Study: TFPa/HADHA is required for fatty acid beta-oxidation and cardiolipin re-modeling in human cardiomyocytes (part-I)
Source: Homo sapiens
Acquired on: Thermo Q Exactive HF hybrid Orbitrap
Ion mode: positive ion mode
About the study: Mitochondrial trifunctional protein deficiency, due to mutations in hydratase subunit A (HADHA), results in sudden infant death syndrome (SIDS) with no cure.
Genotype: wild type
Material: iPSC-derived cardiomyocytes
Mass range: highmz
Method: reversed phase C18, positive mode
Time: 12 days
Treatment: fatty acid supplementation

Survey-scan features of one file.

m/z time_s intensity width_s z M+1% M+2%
1930.379 374 6.3e4 3 1 83 104
1929.884 374 6.3e4 3 - - -
1940.881 374 6.2e4 3 - - -
1556.082 374 6.2e4 3 - - -
1617.035 374 6.0e4 4 - - -
1923.389 374 5.8e4 3 1 142 -
1542.610 374 5.8e4 4 1 90 -
1944.870 374 5.6e4 4 1 102 -
1539.619 374 5.5e4 3 - - -
1580.080 374 5.4e4 3 1 94 -
1948.872 374 5.2e4 4 - - -
1950.886 374 5.1e4 3 - - -
1945.375 374 5.1e4 3 1 110 -
1938.386 374 5.0e4 2 1 89 -
1952.381 374 4.9e4 2 - - -
1599.240 374 4.8e4 2 1 93 -
1958.875 374 4.8e4 4 - - -
1550.611 374 4.8e4 3 2 141 -
1567.578 374 4.7e4 3 1 70 -
1942.371 374 4.7e4 4 - - -
1949.373 374 4.6e4 4 1 126 -
1956.386 374 4.6e4 1 - - -
1984.854 374 4.4e4 3 1 85 -
1595.571 374 4.2e4 2 - - -
1591.564 374 4.2e4 4 - - -
1622.044 374 4.1e4 3 - - -
1596.061 374 3.9e4 4 1 100 103
1979.356 374 3.8e4 3 - - -
1959.850 374 3.7e4 2 1 126 -
1648.055 374 3.6e4 1 - - -
1576.589 374 3.4e4 2 1 92 87
1584.576 374 3.1e4 4 - - -
1642.046 374 3.1e4 1 1 127 -
1971.356 374 2.8e4 1 1 164 -
1977.356 374 2.8e4 3 2 154 -
1239.280 374 2.8e4 2 - - -
1993.345 374 2.8e4 2 1 117 -
1548.137 374 1.7e5 3 1 93 62
1542.134 374 1.4e5 2 1 60 -
1593.097 374 8.8e4 4 1 70 -
1365.859 374 6.2e4 3 1 56 -
1557.164 374 5.8e4 10 - - -
1547.594 374 5.5e4 3 - - -
1589.051 374 4.9e4 1 - - -
1564.587 374 4.8e4 3 - - -
1955.885 374 4.3e4 2 - - -
1628.049 374 4.1e4 4 - - -
1652.070 374 3.9e4 3 - - -
1608.104 374 3.8e4 3 1 106 -
1982.855 374 3.6e4 3 - - -
1588.145 374 3.6e4 2 - - -
1682.005 374 3.5e4 2 - - -
1600.091 374 3.4e4 3 2 104 -
1618.552 374 3.3e4 2 - - -
1981.349 374 3.2e4 3 - - -
1674.002 374 2.9e4 2 - - -
1604.080 374 2.8e4 2 2 106 -
1663.043 374 2.5e4 2 1 137 -
1935.384 374 4.5e4 1 - - -
1968.881 374 4.3e4 2 1 79 -
1630.051 374 3.7e4 2 - - -
1557.605 374 3.2e4 5 1 146 -
1684.002 374 2.9e4 2 1 118 -
1580.575 374 2.5e4 1 2 203 -
1585.096 374 1.1e5 4 - - -
1989.871 374 3.1e4 1 - - -
1970.364 374 3.0e4 4 - - -
1225.286 374 2.7e4 1 - - -
1521.162 374 2.7e4 1 - - -
1385.866 375 7.4e4 3 1 92 -
1565.121 375 6.3e4 3 - - -
1587.115 375 5.5e4 3 - - -
1634.054 375 3.7e4 5 - - -
1995.863 375 3.1e4 2 - - -
1226.781 375 2.5e4 1 - - -
1612.143 375 4.1e4 7 1 67 43
1592.089 375 7.4e4 5 - - -
1578.124 375 4.4e4 2 - - -
1209.008 375 9.7e4 3 1 42 -
1387.873 375 2.7e4 2 - - -
1208.003 376 1.1e5 3 - - -
1207.059 376 3.3e4 2 1 35 -
1291.868 377 6.6e4 5 1 73 28
1367.775 379 1.1e5 3 - - -
1425.733 379 4.5e4 3 - - -
1304.802 379 4.0e4 4 - - -
1299.327 379 2.8e4 3 2 82 -
1369.777 379 6.9e4 3 - - -
1426.736 379 4.2e4 3 1 105 69
1312.824 379 4.5e4 4 - - -
1310.317 379 3.1e4 2 1 50 -
1311.821 380 1.5e5 4 - - -
1368.778 380 8.6e4 3 - - -
1247.841 380 8.4e4 4 1 75 32
1303.799 380 5.1e4 4 - - -
1370.779 380 3.9e4 3 - - -
1260.038 380 3.0e4 3 1 84 -
1468.974 381 2.6e4 3 - - -
1458.484 381 2.6e4 2 - - -
1457.983 381 3.1e4 3 - - -
1572.176 382 5.5e4 3 1 92 110
1620.117 382 5.3e4 4 - - -
1746.060 382 4.2e4 4 1 67 -
1528.212 382 4.1e4 2 1 86 47
1688.095 382 3.8e4 4 1 75 54
1564.192 382 3.3e4 3 - - -
1642.108 382 3.3e4 3 - - -
1614.107 382 3.0e4 4 - - -
1585.169 382 8.9e4 3 - - -
1629.133 382 6.9e4 3 1 54 -
1550.194 382 5.6e4 3 1 87 101
1604.644 382 4.7e4 3 - - -
1255.322 382 3.6e4 3 - - -
1645.123 382 3.1e4 3 - - -
1724.082 382 2.8e4 3 1 90 -
1526.162 382 2.7e4 3 1 78 -
1657.609 382 2.7e4 2 1 67 -
1711.099 382 2.6e4 4 - - -
1686.590 382 2.5e4 3 - - -
1593.134 382 4.3e4 3 2 114 -
1596.146 382 4.1e4 4 1 96 -
1598.133 382 5.4e4 4 1 92 -
1616.127 382 4.7e4 3 1 52 -
1285.809 382 3.2e4 4 1 51 -
1284.300 382 4.4e4 3 1 83 -
1255.824 382 2.7e4 3 2 82 -
1680.074 382 2.6e4 4 1 94 -
1570.138 382 3.6e4 4 - - -
1616.639 382 3.4e4 3 - - -
1594.657 382 3.3e4 3 - - -
1582.662 382 3.3e4 2 1 73 -
1658.071 382 3.3e4 4 - - -
1644.611 382 2.7e4 3 - - -
1685.587 382 2.6e4 3 - - -
1712.103 382 2.5e4 4 - - -
1586.174 383 3.9e4 3 1 43 -
1605.647 383 3.4e4 3 - - -
1656.608 383 3.1e4 3 - - -
1272.806 383 3.1e4 3 2 105 -
1254.318 383 2.6e4 3 - - -
1698.071 383 2.6e4 3 1 72 -
1672.064 383 2.5e4 2 - - -
1225.340 383 3.3e4 3 2 155 -
1283.297 383 3.2e4 3 2 113 -
1584.166 383 2.4e5 3 - - -
1534.162 383 1.1e5 3 1 98 59
1621.119 383 5.0e4 4 1 67 45
1615.634 383 4.3e4 3 - - -
1284.801 383 3.9e4 3 - - -
1659.072 383 3.0e4 4 1 91 -
1286.310 383 2.5e4 3 1 47 -
1684.083 383 1.1e5 4 1 96 91
1556.143 383 8.9e4 3 1 103 61
1600.108 383 8.5e4 3 1 93 64
1578.120 383 7.7e4 3 1 99 59
1594.151 383 5.9e4 3 1 46 -
1362.871 383 5.7e4 3 1 47 -
1214.731 383 5.2e4 4 - - -
1615.118 383 4.5e4 3 - - -
1742.039 383 4.2e4 4 1 106 -
1592.121 383 4.2e4 4 - - -
1254.821 383 3.6e4 3 - - -
1216.734 383 3.3e4 4 - - -
1655.605 383 3.3e4 3 - - -
1272.304 383 2.9e4 3 - - -
1958.334 383 2.8e4 3 1 132 75
1645.616 383 2.6e4 3 - - -
1716.048 383 2.5e4 2 - - -
1682.072 383 2.5e4 3 - - -
1215.735 384 3.7e4 4 - - -
1336.860 384 2.5e4 3 - - -
1501.082 389 3.3e4 3 1 59 -
1478.095 389 3.2e4 3 - - -
1434.132 389 2.5e4 3 1 111 43
1456.115 390 2.9e4 3 1 97 -
1500.078 390 3.8e4 3 - - -
1479.099 390 2.7e4 3 - - -
1526.093 391 9.7e4 3 1 94 42
1504.112 391 8.7e4 3 1 98 51
1373.870 391 3.1e4 3 1 81 -
1534.159 391 2.7e4 3 1 147 -
1703.137 391 2.5e4 1 - - -
1482.128 391 1.1e5 4 1 98 53
1645.173 391 5.5e4 1 1 118 90
1283.917 391 3.5e4 6 - - -
1298.882 391 2.8e4 1 2 118 -
1655.125 391 2.7e4 1 - - -
1211.442 392 1.8e5 4 2 160 -
1807.397 392 1.7e5 3 1 95 67
1240.423 392 1.4e5 3 2 132 -
1460.146 392 1.3e5 4 1 117 55
1587.726 392 1.1e5 3 1 89 -
1325.870 392 8.5e4 4 1 63 36
1574.718 392 6.1e4 3 1 70 -
1622.737 392 5.9e4 2 - - -
1575.220 392 4.7e4 2 - - -
1269.401 392 4.6e4 5 2 166 -
1616.696 392 4.1e4 1 - - -
1582.197 392 3.5e4 3 - - -
1301.974 392 1.7e5 5 - - -
